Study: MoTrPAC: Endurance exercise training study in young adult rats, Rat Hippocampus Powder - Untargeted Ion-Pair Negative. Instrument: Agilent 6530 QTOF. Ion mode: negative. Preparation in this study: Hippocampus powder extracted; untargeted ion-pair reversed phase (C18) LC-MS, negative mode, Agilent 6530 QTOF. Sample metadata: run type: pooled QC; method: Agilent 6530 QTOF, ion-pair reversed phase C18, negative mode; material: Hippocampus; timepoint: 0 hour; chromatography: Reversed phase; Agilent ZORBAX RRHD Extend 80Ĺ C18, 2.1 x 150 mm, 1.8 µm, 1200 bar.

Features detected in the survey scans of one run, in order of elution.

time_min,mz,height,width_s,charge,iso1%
9.23,862.151,1.2e3,5,-,-
9.27,124.984,9.7e2,11,-,-
9.30,846.157,1.3e3,4,-,-
9.32,698.118,2.2e3,6,1,33
9.32,720.099,8.5e2,4,-,-
9.33,689.047,1.1e3,5,-,-
9.33,820.048,9.9e2,6,-,-
9.35,841.962,1.6e3,7,-,-
9.35,883.237,1.4e3,6,-,-
9.35,626.052,1.2e3,5,-,-
9.37,669.033,3.5e3,7,1,33
9.37,756.984,2.5e3,8,-,-
9.37,622.068,2.4e3,7,-,-
9.37,798.062,1.9e3,4,-,-
9.37,663.015,1.6e3,7,-,-
9.37,1191.030,1.0e3,6,-,-
9.37,934.089,1.0e3,7,-,-
9.37,1169.050,1.0e3,5,-,-
9.37,693.988,8.6e2,5,-,-
9.38,839.094,1.1e3,9,-,-
9.38,609.010,8.3e2,6,-,-
9.40,705.997,1.6e3,6,-,-
9.40,933.065,1.2e3,6,-,-
9.41,882.989,2.6e3,7,1,21
9.41,839.287,2.1e3,7,1,29
9.41,704.044,2.0e3,7,1,46
9.41,726.027,1.6e3,8,1,45
9.41,732.042,1.5e3,7,-,-
9.41,791.991,1.2e3,9,-,-
9.41,953.578,1.2e3,5,-,-
9.41,922.078,1.2e3,7,1,63
9.41,727.982,1.1e3,7,-,-
9.41,953.135,9.2e2,6,1,56
9.43,707.015,2.7e3,7,1,27
9.43,975.118,1.9e3,7,1,44
9.43,967.969,1.3e3,8,-,-
9.43,735.016,1.2e3,8,-,-
9.43,942.590,1.2e3,5,2,70
9.43,1052.938,1.2e3,5,-,-
9.43,997.099,1.2e3,8,1,40
9.43,729.000,9.6e2,7,-,-
9.43,797.241,9.6e2,6,-,-
9.45,924.265,2.0e3,8,1,39
9.46,535.037,2.8e3,6,-,-
9.46,825.084,1.4e3,4,-,-
9.50,112.985,1.1e3,5,-,-
9.50,613.147,1.1e3,8,-,-
9.55,673.052,1.1e3,6,-,-
9.60,618.084,1.3e3,4,-,-
9.63,659.005,1.1e3,5,-,-
9.65,750.000,3.2e3,5,1,27
9.65,662.049,2.3e3,6,1,33
9.65,876.256,1.6e3,7,1,66
9.65,382.099,1.2e3,4,-,-
9.65,919.957,1.1e3,7,-,-
9.65,736.359,1.0e3,5,-,-
9.65,982.009,9.0e2,9,-,-
9.65,656.032,9.0e2,7,-,-
9.66,832.030,2.1e3,5,-,-
9.66,917.006,1.2e3,6,-,-
9.66,1177.062,1.1e3,8,-,-
9.68,810.049,3.1e3,5,1,32
9.68,590.091,2.5e3,7,1,25
9.68,834.981,1.7e3,6,-,-
9.71,402.997,1.1e3,7,-,-
9.71,962.063,9.8e2,6,-,-
9.73,442.017,1.1e3,7,-,-
9.73,346.053,8.9e2,9,-,-
9.76,137.037,2.7e3,6,-,-
9.76,369.276,2.0e3,7,-,-
9.78,59.015,2.7e3,12,-,-
9.78,764.050,9.6e2,7,-,-
9.80,96.961,3.5e3,7,-,-
9.80,862.017,1.7e3,6,-,-
9.80,620.020,8.9e2,7,-,-
9.81,840.034,3.4e3,6,1,31
9.81,959.983,1.8e3,4,-,-
9.81,194.928,1.4e3,8,-,-
9.81,119.035,1.1e3,11,-,-
9.85,882.035,1.2e3,4,-,-
9.85,904.015,9.3e2,4,-,-
9.86,784.066,3.4e3,5,1,26
9.86,762.083,1.4e3,5,-,-
9.86,424.125,1.1e3,8,-,-
9.88,545.972,2.3e3,4,-,-
9.90,1113.127,1.7e3,4,1,45
9.90,1091.145,1.5e3,5,-,-
9.90,1135.109,1.1e3,4,-,-
9.90,567.953,1.1e3,6,-,-
9.91,994.982,1.6e3,4,-,-
9.91,523.991,1.6e3,7,-,-
9.91,973.001,1.5e3,4,-,-
9.91,1016.964,1.1e3,5,-,-
9.91,999.110,1.0e3,5,-,-
9.91,657.058,9.0e2,5,-,-
9.93,918.996,3.2e3,6,1,38
9.93,532.981,3.2e3,6,-,-
9.93,448.005,3.0e3,7,1,17
9.93,530.007,2.0e3,7,-,-
9.93,617.958,1.8e3,8,-,-
9.93,1003.974,1.7e3,8,-,-
9.93,594.062,1.5e3,5,-,-
9.93,702.938,1.2e3,8,-,-
9.93,1088.951,1.0e3,4,-,-
9.93,1021.087,8.8e2,8,-,-
9.95,504.998,8.8e2,8,-,-
9.96,673.969,9.0e2,8,-,-
10.01,674.083,9.1e2,9,-,-
10.06,684.138,3.0e3,7,1,36
10.08,706.122,1.2e3,6,-,-
10.11,493.105,9.0e2,6,-,-
10.13,868.438,8.6e2,7,-,-
10.13,326.193,8.3e2,20,-,-
10.15,505.003,8.5e2,16,-,-
10.16,143.991,8.4e2,10,-,-
10.18,346.055,9.0e2,7,-,-
10.20,469.029,8.7e2,30,-,-
10.20,589.976,8.5e2,12,-,-
10.21,124.985,1.2e3,8,-,-
10.21,422.998,8.8e2,15,-,-
10.25,130.944,1.4e3,13,-,-
10.26,387.026,1.2e3,9,-,-
10.31,463.012,1.1e3,11,-,-
10.33,1051.946,3.1e3,4,1,36
10.33,996.007,3.0e3,4,-,-
10.33,1062.017,1.7e3,4,-,-
10.36,443.249,9.5e2,8,-,-
10.38,509.038,1.0e3,7,-,-
10.40,316.920,1.1e3,22,-,-
10.48,161.914,1.1e3,16,-,-
10.53,212.003,1.8e3,8,-,-
10.53,527.047,1.1e3,8,-,-
10.53,592.148,1.0e3,8,-,-
10.55,880.241,3.5e3,6,1,38
10.55,530.038,2.4e3,5,-,-
10.55,959.268,1.8e3,6,1,51
10.55,580.125,1.6e3,5,-,-
10.55,820.215,1.6e3,7,1,45
10.55,814.190,1.5e3,4,-,-
10.55,1110.268,1.5e3,5,-,-
10.55,585.127,1.4e3,10,-,-
10.55,1195.244,1.4e3,4,-,-
10.55,1160.339,1.4e3,4,1,81
10.55,877.195,1.3e3,4,1,43
10.55,789.245,1.3e3,5,1,57
10.55,1166.867,1.1e3,5,-,-
10.55,132.924,1.0e3,6,-,-
10.55,1157.371,1.0e3,5,-,-
10.55,1165.300,1.0e3,6,-,-
10.55,558.141,9.0e2,4,-,-
10.55,750.084,8.4e2,4,-,-
10.55,1075.362,8.4e2,5,-,-
10.55,692.199,8.3e2,5,-,-
10.56,1053.169,3.0e3,7,-,-
10.56,735.238,2.6e3,6,1,37
10.56,871.248,2.4e3,5,1,34
10.56,594.119,1.7e3,10,-,-
10.56,817.243,1.6e3,4,1,37
10.56,503.123,1.5e3,6,-,-
10.56,811.232,1.4e3,4,-,-
10.56,953.248,1.3e3,4,-,-
10.56,962.173,1.2e3,5,-,-
10.56,1103.363,1.1e3,5,-,-
10.56,905.196,1.1e3,5,-,-
10.56,531.124,1.0e3,8,-,-
10.56,833.216,1.0e3,4,-,-
10.56,534.097,9.2e2,10,-,-
10.58,591.143,3.0e3,8,-,-
10.58,770.023,2.9e3,7,1,28
10.58,1138.146,1.8e3,6,1,55
10.58,962.242,1.7e3,6,1,62
10.58,965.217,1.3e3,5,1,47
10.58,676.121,1.1e3,8,-,-
10.58,667.132,9.9e2,5,-,-
10.60,855.001,2.4e3,7,-,-
10.60,673.146,1.7e3,9,1,34
10.60,597.094,1.5e3,6,-,-
10.60,772.034,1.0e3,6,-,-
10.60,679.095,9.4e2,9,-,-
10.60,682.070,9.4e2,7,-,-
10.61,410.145,2.5e3,5,-,-
10.61,429.151,1.7e3,7,-,-
10.61,991.116,1.5e3,4,-,-
10.61,1055.183,1.0e3,6,-,-
10.61,231.944,1.0e3,11,-,-
10.63,601.008,2.8e3,6,1,20
10.63,826.787,1.7e3,9,-,-
10.63,571.852,1.6e3,10,-,-
10.63,432.129,1.4e3,6,-,-
10.63,517.103,9.7e2,8,-,-
10.63,953.044,8.4e2,10,-,-
10.65,622.992,2.8e3,6,-,-
10.65,707.971,2.3e3,5,-,-
10.65,877.924,2.0e3,5,-,-
10.65,792.945,1.5e3,6,-,-
10.65,401.900,1.4e3,8,-,-
10.65,962.900,1.1e3,6,-,-
10.65,1047.879,1.0e3,6,-,-
10.65,685.987,9.9e2,8,-,-
10.65,1132.859,9.8e2,6,-,-
